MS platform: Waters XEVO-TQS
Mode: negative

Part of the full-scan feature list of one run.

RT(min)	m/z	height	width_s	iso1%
0.97	718.823	1.3e8	21	-
0.97	62.091	5.7e7	13	-
0.97	62.155	4.9e7	13	-
0.97	61.643	4.6e7	13	-
0.97	61.579	3.6e7	13	-
0.97	61.515	3.2e7	11	-
0.97	178.870	3.0e7	69	-
0.97	62.283	2.4e7	13	-
0.97	151.021	1.1e7	69	-
1.01	721.639	1.3e8	8	-
1.01	721.575	1.3e8	13	-
1.01	745.385	1.3e8	8	-
1.01	745.449	1.3e8	8	-
1.01	745.514	1.3e8	8	-
1.01	721.447	1.3e8	13	-
1.01	721.383	1.3e8	11	-
1.01	721.319	1.3e8	8	-
1.01	721.191	1.3e8	13	-
1.01	721.127	1.3e8	8	-
1.01	721.063	1.3e8	8	-
1.01	720.999	1.3e8	8	-
1.01	721.511	1.3e8	8	-
1.01	744.745	1.3e8	11	-
1.01	744.809	1.3e8	11	-
1.01	744.873	1.3e8	8	-
1.01	744.937	1.3e8	8	-
1.01	745.001	1.3e8	8	-
1.01	745.065	1.3e8	8	-
1.01	745.129	1.3e8	8	-
1.01	745.193	1.3e8	8	-
1.01	745.257	1.3e8	8	-
1.01	745.321	1.3e8	11	-
1.01	721.255	1.3e8	11	-
1.01	745.770	1.3e8	11	-
1.01	745.833	1.3e8	13	-
1.01	747.178	1.3e8	13	-
1.01	745.577	1.3e8	8	-
1.01	745.641	1.3e8	11	-
1.01	745.706	1.3e8	11	-
1.01	746.025	1.3e8	13	-
